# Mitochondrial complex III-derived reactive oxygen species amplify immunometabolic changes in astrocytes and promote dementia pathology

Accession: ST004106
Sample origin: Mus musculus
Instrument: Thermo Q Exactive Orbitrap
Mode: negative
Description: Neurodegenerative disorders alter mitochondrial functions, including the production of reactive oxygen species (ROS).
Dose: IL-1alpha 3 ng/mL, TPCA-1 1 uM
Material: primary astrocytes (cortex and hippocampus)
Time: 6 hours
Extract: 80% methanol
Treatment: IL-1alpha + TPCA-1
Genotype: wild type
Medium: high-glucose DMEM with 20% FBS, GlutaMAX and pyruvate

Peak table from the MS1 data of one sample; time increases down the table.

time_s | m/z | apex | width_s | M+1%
659 | 326.979 | 8.3e4 | 5 | -
659 | 177.981 | 5.2e4 | 21 | -
659 | 174.078 | 4.3e4 | 8 | -
660 | 303.083 | 2.6e5 | 15 | -
660 | 267.024 | 2.4e5 | 8 | -
660 | 274.051 | 1.8e5 | 11 | -
660 | 90.028 | 1.1e5 | 101 | -
660 | 175.086 | 1.0e5 | 11 | -
660 | 204.033 | 9.9e4 | 14 | -
660 | 192.088 | 7.5e4 | 7 | -
660 | 455.073 | 6.3e4 | 5 | -
660 | 299.037 | 5.6e4 | 5 | -
660 | 136.863 | 5.0e4 | 17 | -
660 | 232.047 | 4.8e4 | 7 | -
660 | 664.116 | 4.6e4 | 7 | -
660 | 233.154 | 4.2e4 | 16 | -
660 | 157.025 | 4.2e4 | 24 | -
660 | 128.040 | 3.7e4 | 7 | -
661 | 132.954 | 3.5e5 | 10 | -
661 | 397.114 | 1.3e5 | 8 | -
661 | 154.928 | 1.1e5 | 10 | -
661 | 292.084 | 1.1e5 | 12 | -
661 | 203.092 | 1.1e5 | 15 | -
661 | 157.062 | 8.8e4 | 18 | -
661 | 389.144 | 7.4e4 | 10 | -
661 | 230.067 | 3.9e4 | 12 | -
662 | 284.098 | 2.8e5 | 10 | -
662 | 167.836 | 6.6e4 | 8 | -
662 | 381.024 | 6.5e4 | 5 | -
662 | 383.020 | 6.1e4 | 5 | -
662 | 216.099 | 5.2e4 | 12 | -
662 | 168.030 | 5.2e4 | 18 | -
664 | 275.994 | 6.9e4 | 13 | -
664 | 277.991 | 5.2e4 | 10 | -
664 | 517.018 | 5.2e4 | 5 | -
664 | 172.098 | 5.0e4 | 13 | -
664 | 140.994 | 4.7e4 | 26 | -
664 | 130.014 | 4.5e4 | 11 | -
664 | 155.865 | 4.5e4 | 6 | -
664 | 115.051 | 4.0e4 | 27 | -
665 | 345.141 | 2.0e5 | 13 | -
665 | 280.036 | 1.6e5 | 14 | -
665 | 459.060 | 1.5e5 | 10 | -
665 | 239.115 | 1.2e5 | 12 | -
665 | 461.056 | 1.1e5 | 11 | -
665 | 213.099 | 8.2e4 | 10 | -
665 | 439.074 | 7.3e4 | 7 | -
665 | 153.868 | 6.7e4 | 14 | -
665 | 94.972 | 6.2e4 | 29 | -
665 | 142.026 | 4.7e4 | 6 | -
665 | 302.064 | 4.5e4 | 12 | -
665 | 150.056 | 3.4e4 | 24 | -
665 | 175.025 | 3.4e4 | 7 | -
666 | 85.029 | 1.6e5 | 31 | -
666 | 299.099 | 1.4e5 | 13 | -
666 | 437.078 | 1.1e5 | 11 | -
666 | 642.125 | 1.0e5 | 7 | -
666 | 356.103 | 9.0e4 | 20 | -
666 | 620.143 | 7.5e4 | 8 | -
666 | 622.140 | 6.5e4 | 7 | -
666 | 644.122 | 5.9e4 | 7 | -
666 | 171.077 | 5.8e4 | 13 | -
666 | 199.072 | 5.1e4 | 12 | -
666 | 177.078 | 4.9e4 | 75 | -
666 | 222.098 | 4.7e4 | 12 | -
666 | 131.090 | 4.7e4 | 26 | -
666 | 254.012 | 4.3e4 | 5 | -
666 | 119.025 | 3.7e4 | 15 | -
666 | 178.051 | 3.2e4 | 10 | -
666 | 128.018 | 2.7e4 | 11 | -
667 | 78.959 | 2.5e5 | 13 | -
667 | 205.072 | 5.5e4 | 19 | -
667 | 242.052 | 4.8e4 | 15 | -
667 | 118.041 | 2.9e4 | 14 | -
667 | 163.015 | 2.8e4 | 11 | -
668 | 287.101 | 1.1e5 | 11 | -
668 | 360.046 | 4.5e4 | 7 | -
668 | 113.061 | 4.4e4 | 14 | -
668 | 377.113 | 4.2e4 | 12 | -
668 | 182.058 | 3.8e4 | 8 | -
668 | 180.066 | 3.0e4 | 20 | -
669 | 286.104 | 3.0e5 | 13 | -
669 | 111.020 | 2.4e5 | 45 | -
669 | 228.064 | 2.3e5 | 13 | -
669 | 122.985 | 1.9e5 | 13 | -
669 | 116.972 | 1.7e5 | 37 | -
669 | 175.061 | 1.5e5 | 13 | -
669 | 708.185 | 1.2e5 | 8 | -
669 | 584.167 | 1.1e5 | 12 | -
669 | 298.028 | 6.1e4 | 8 | -
669 | 525.118 | 5.6e4 | 8 | -
669 | 891.249 | 4.9e4 | 7 | -
669 | 183.006 | 3.9e4 | 10 | -
669 | 176.035 | 3.9e4 | 12 | -
669 | 586.164 | 3.9e4 | 6 | -
669 | 155.035 | 3.7e4 | 8 | -
669 | 172.061 | 3.1e4 | 12 | -
669 | 169.050 | 2.8e4 | 14 | -
671 | 215.010 | 3.3e5 | 310 | -
671 | 159.066 | 1.8e5 | 33 | -
671 | 243.098 | 1.7e5 | 14 | -
671 | 425.146 | 1.1e5 | 10 | -
671 | 306.220 | 8.4e4 | 12 | -
671 | 136.040 | 7.5e4 | 95 | -
671 | 672.208 | 6.9e4 | 10 | -
671 | 730.167 | 6.9e4 | 7 | -
671 | 187.061 | 6.7e4 | 25 | -
671 | 169.040 | 5.5e4 | 11 | -
671 | 243.077 | 5.1e4 | 10 | -
671 | 150.002 | 3.5e4 | 12 | -
671 | 217.003 | 3.2e4 | 14 | -
672 | 92.975 | 1.7e5 | 105 | -
672 | 283.264 | 9.1e4 | 92 | -
672 | 139.017 | 7.9e4 | 42 | -
672 | 547.102 | 7.8e4 | 11 | -
672 | 306.110 | 6.9e4 | 15 | -
672 | 165.055 | 6.7e4 | 30 | -
672 | 244.059 | 6.2e4 | 8 | -
672 | 254.078 | 6.1e4 | 19 | -
672 | 242.090 | 5.6e4 | 11 | -
672 | 979.289 | 5.4e4 | 8 | -
672 | 354.053 | 4.8e4 | 7 | -
672 | 149.994 | 3.5e4 | 14 | -
672 | 135.050 | 3.4e4 | 20 | -
672 | 110.036 | 3.3e4 | 7 | -
672 | 162.031 | 3.2e4 | 12 | -
673 | 309.075 | 3.9e5 | 18 | -
673 | 154.027 | 3.1e5 | 13 | -
673 | 334.126 | 8.3e4 | 12 | -
673 | 304.060 | 7.9e4 | 19 | -
673 | 426.161 | 6.3e4 | 14 | -
673 | 167.046 | 5.6e4 | 25 | -
673 | 350.049 | 5.2e4 | 13 | -
673 | 171.139 | 5.2e4 | 11 | -
673 | 366.019 | 4.4e4 | 8 | -
673 | 112.052 | 4.0e4 | 17 | -
674 | 796.226 | 3.6e5 | 10 | 36
674 | 76.521 | 2.4e5 | 18 | -
674 | 511.124 | 1.0e5 | 18 | -
674 | 364.023 | 6.1e4 | 13 | -
674 | 587.119 | 5.3e4 | 17 | -
674 | 123.028 | 4.5e4 | 77 | -
675 | 230.022 | 1.3e5 | 17 | -
675 | 818.206 | 1.3e5 | 12 | 35
675 | 185.082 | 6.6e4 | 56 | -
675 | 121.031 | 5.8e4 | 33 | -
675 | 203.030 | 5.0e4 | 74 | -
675 | 232.082 | 4.1e4 | 11 | -
675 | 840.182 | 3.6e4 | 10 | -
675 | 187.010 | 3.5e4 | 13 | -
675 | 254.067 | 3.3e4 | 17 | -
677 | 123.020 | 1.4e5 | 99 | -
677 | 555.116 | 1.1e5 | 10 | -
677 | 388.066 | 1.0e5 | 10 | -
677 | 202.029 | 6.3e4 | 17 | -
677 | 167.035 | 6.1e4 | 29 | -
677 | 310.076 | 5.9e4 | 11 | -
677 | 316.115 | 4.5e4 | 12 | -
677 | 161.035 | 4.4e4 | 8 | -
677 | 171.041 | 3.0e4 | 12 | -
677 | 95.014 | 2.7e4 | 5 | -
678 | 333.059 | 1.5e5 | 33 | -
678 | 123.056 | 9.8e4 | 90 | -
678 | 386.016 | 7.8e4 | 13 | -
678 | 386.002 | 6.2e4 | 11 | -
678 | 154.051 | 5.5e4 | 23 | -
678 | 179.046 | 4.7e4 | 19 | -
678 | 410.050 | 4.6e4 | 8 | -
678 | 631.177 | 4.6e4 | 7 | -
678 | 256.919 | 3.9e4 | 30 | -
678 | 794.263 | 3.7e4 | 5 | -
678 | 258.062 | 3.6e4 | 11 | -
679 | 403.059 | 3.9e5 | 15 | -
679 | 306.053 | 2.2e5 | 15 | -
679 | 406.001 | 1.4e5 | 11 | -
679 | 306.047 | 1.1e5 | 18 | -
679 | 207.051 | 9.0e4 | 84 | -
679 | 341.109 | 5.8e4 | 24 | -
679 | 277.050 | 5.2e4 | 13 | -
679 | 114.936 | 5.0e4 | 18 | -
679 | 325.990 | 4.7e4 | 7 | -
679 | 177.034 | 4.3e4 | 15 | -
680 | 404.052 | 2.2e5 | 15 | 27
680 | 146.025 | 1.5e5 | 37 | -
680 | 554.176 | 1.4e5 | 9 | -
680 | 241.012 | 1.1e5 | 13 | -
680 | 257.176 | 8.9e4 | 94 | -
680 | 344.032 | 8.7e4 | 15 | -
680 | 633.182 | 8.4e4 | 7 | -
680 | 147.020 | 6.8e4 | 87 | -
680 | 657.122 | 6.4e4 | 12 | -
680 | 388.001 | 6.4e4 | 13 | -
680 | 230.013 | 4.8e4 | 9 | -
680 | 165.067 | 3.4e4 | 26 | -
680 | 152.046 | 3.2e4 | 12 | -
681 | 611.198 | 1.7e5 | 10 | -
681 | 335.074 | 7.5e4 | 7 | -
681 | 138.031 | 7.1e4 | 30 | -
681 | 260.088 | 5.4e4 | 6 | -
681 | 205.989 | 3.9e4 | 9 | -
